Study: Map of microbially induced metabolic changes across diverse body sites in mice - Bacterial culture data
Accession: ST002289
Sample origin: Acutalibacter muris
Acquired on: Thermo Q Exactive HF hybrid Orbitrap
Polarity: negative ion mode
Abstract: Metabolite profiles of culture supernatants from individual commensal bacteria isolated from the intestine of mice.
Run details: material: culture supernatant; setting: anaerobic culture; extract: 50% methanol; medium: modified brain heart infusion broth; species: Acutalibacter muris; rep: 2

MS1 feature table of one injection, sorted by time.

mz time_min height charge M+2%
61.997 4.87 2.9e4 - -
185.949 4.87 2.9e4 - -
207.050 4.87 2.6e4 - -
222.829 4.87 2.4e4 - -
224.826 4.87 2.2e4 - -
179.100 4.87 1.8e4 - -
492.218 4.87 1.7e4 - -
427.197 4.87 1.5e4 - -
119.946 4.87 1.4e4 - -
375.150 4.88 8.7e4 1 -
387.139 4.88 2.0e4 - -
89.040 4.88 1.6e4 - -
225.124 4.88 1.3e4 - -
100.925 4.88 1.3e4 - -
273.108 4.88 1.2e4 - -
209.918 4.88 1.1e4 - -
159.869 4.89 2.3e4 - -
151.996 4.89 1.6e4 - -
193.815 4.89 1.1e4 - -
199.804 4.90 1.1e5 - -
395.129 4.90 8.0e4 - -
201.801 4.90 2.1e4 - -
244.849 4.90 2.0e4 - -
311.882 4.90 1.8e4 - -
332.112 4.90 1.6e4 - -
278.061 4.90 1.1e4 - -
344.108 4.91 4.3e4 - -
160.007 4.91 3.4e4 - -
283.053 4.92 4.1e4 - -
187.071 4.92 3.1e4 - -
197.056 4.92 2.4e4 - -
366.090 4.92 1.8e4 - -
300.082 4.92 1.7e4 - -
322.064 4.92 1.2e4 - -
185.949 4.93 3.5e4 - -
351.103 4.93 2.9e4 - -
328.150 4.93 2.0e4 - -
127.051 4.93 1.6e4 - -
246.846 4.93 1.5e4 - -
396.132 4.93 1.1e4 - -
115.040 4.94 2.3e4 - -
125.046 4.94 1.7e4 - -
305.069 4.95 9.4e4 1 -
404.181 4.95 4.3e4 1 -
159.869 4.95 3.9e4 - -
246.097 4.97 1.9e4 - -
317.134 4.97 1.9e4 - -
74.024 4.97 1.5e4 - -
340.150 4.97 1.4e4 - -
117.030 4.97 1.2e4 - -
239.027 4.97 1.1e4 - -
396.114 4.98 5.9e4 1 -
406.142 4.98 5.8e4 1 -
249.807 4.98 4.7e4 - -
600.247 4.98 3.6e4 1 -
356.127 4.98 3.2e4 - -
345.129 4.98 2.9e4 - -
508.275 4.98 2.9e4 - -
413.181 4.98 2.1e4 - -
305.917 4.98 2.1e4 - -
218.816 4.98 1.5e4 - -
418.096 4.98 1.1e4 - -
326.108 4.98 1.1e4 - -
335.059 4.99 5.1e4 - -
303.049 4.99 3.4e4 - -
447.135 4.99 2.7e4 - -
330.068 4.99 1.9e4 - -
220.813 4.99 1.8e4 - -
268.069 4.99 1.5e4 - -
259.815 4.99 1.4e4 - -
305.046 4.99 1.3e4 - -
413.002 4.99 1.1e4 - -
181.071 5.00 2.4e4 - -
397.171 5.00 2.1e4 - -
440.067 5.00 1.2e4 - -
241.082 5.01 9.0e4 1 -
348.132 5.01 6.8e4 1 34
339.896 5.01 2.8e4 - -
226.082 5.01 1.5e4 - -
427.197 5.01 1.1e4 - -
373.123 5.02 5.9e4 - -
319.095 5.02 5.4e4 1 -
255.821 5.02 4.9e4 - -
745.354 5.02 4.0e4 1 -
456.179 5.02 3.4e4 1 -
341.893 5.02 3.3e4 - -
303.919 5.02 3.0e4 - -
242.102 5.02 1.6e4 - -
275.087 5.02 1.4e4 - -
278.827 5.02 1.1e4 - -
223.071 5.03 7.4e4 - -
132.030 5.03 6.5e4 - -
257.818 5.03 4.9e4 - -
180.066 5.03 4.9e4 - -
246.061 5.03 4.9e4 - -
277.085 5.03 1.3e4 - -
336.119 5.05 9.3e4 1 -
326.090 5.05 3.1e4 - -
181.071 5.05 2.9e4 - -
167.836 5.05 2.4e4 - -
353.109 5.05 1.6e4 - -
419.156 5.05 1.6e4 - -
334.116 5.06 3.6e4 1 28
361.135 5.06 2.3e4 - -
411.223 5.06 2.0e4 - -
168.066 5.06 1.1e4 - -
169.833 5.07 2.3e4 - -
375.129 5.07 1.9e4 - -
283.067 5.08 9.6e4 1 -
346.139 5.08 5.2e4 1 -
582.312 5.08 1.7e4 - -
230.012 5.08 1.7e4 - -
383.155 5.08 1.3e4 - -
115.020 5.08 1.2e4 - -
169.834 5.08 1.1e4 - -
187.024 5.09 7.6e4 1 -
84.990 5.09 5.2e4 - -
381.084 5.09 2.3e4 - -
201.039 5.09 1.1e4 - -
110.933 5.09 1.1e4 - -
184.072 5.11 1.0e5 1 -
228.098 5.11 9.5e4 1 -
185.949 5.11 3.2e4 - -
126.067 5.11 1.1e4 - -
249.807 5.12 8.1e4 - -
455.213 5.12 2.8e4 1 -
230.066 5.12 2.6e4 - -
187.860 5.12 1.5e4 - -
375.139 5.12 1.4e4 - -
183.847 5.12 1.2e4 - -
180.899 5.14 2.6e4 - -
324.155 5.14 1.6e4 - -
404.144 5.14 1.1e4 - -
343.089 5.15 8.0e4 - -
174.040 5.15 4.4e4 - -
311.079 5.15 3.7e4 1 33
360.118 5.15 3.6e4 - -
338.098 5.15 2.9e4 - -
551.212 5.15 2.8e4 - -
263.999 5.15 2.2e4 - -
375.027 5.15 1.1e4 - -
159.029 5.16 6.5e4 - -
390.165 5.16 3.7e4 1 -
445.153 5.16 3.2e4 - -
243.134 5.16 1.9e4 - -
377.027 5.16 1.5e4 - -
421.032 5.16 1.3e4 - -
560.208 5.16 1.2e4 - -
260.022 5.17 1.1e5 1 -
241.082 5.17 7.4e4 1 -
218.066 5.17 7.2e4 - -
226.799 5.17 6.3e4 - -
370.079 5.17 3.6e4 - -
220.027 5.17 3.4e4 - -
530.236 5.17 2.3e4 - -
441.233 5.17 2.1e4 - -
153.000 5.17 1.9e4 - -
495.257 5.17 1.7e4 - -
421.144 5.17 1.2e4 - -
140.035 5.17 1.1e4 - -
309.101 5.18 7.4e4 - -
228.797 5.18 5.7e4 - -
562.247 5.18 5.0e4 1 -
535.184 5.18 4.6e4 - -
186.040 5.18 3.5e4 - -
290.102 5.18 3.0e4 - -
89.008 5.18 2.7e4 - -
409.207 5.18 1.6e4 - -
164.985 5.18 1.4e4 - -
557.255 5.18 1.4e4 - -
294.097 5.18 1.3e4 - -
112.040 5.18 1.3e4 - -
121.913 5.18 1.1e4 - -
200.055 5.19 7.3e4 - -
142.050 5.19 6.3e4 - -
322.070 5.19 5.5e4 - -
290.033 5.19 5.3e4 - -
265.074 5.19 5.2e4 - -
255.071 5.19 4.4e4 - -
102.933 5.19 4.0e4 - -
176.056 5.19 3.8e4 - -
284.124 5.19 2.7e4 - -
89.040 5.19 2.5e4 - -
280.980 5.19 1.7e4 - -
407.165 5.19 1.4e4 - -
157.050 5.19 1.3e4 - -
73.029 5.19 1.2e4 - -
265.147 5.19 1.1e4 - -
380.118 5.19 1.1e4 - -
273.108 5.19 1.1e4 - -
165.018 5.20 7.2e4 1 -
295.051 5.20 6.6e4 - -
278.979 5.20 6.6e4 - -
319.982 5.20 6.5e4 1 -
344.090 5.20 5.9e4 1 -
95.013 5.20 5.8e4 - -
360.999 5.20 3.9e4 - -
136.861 5.20 3.9e4 - -
218.959 5.20 3.7e4 - -
293.048 5.20 3.6e4 - -
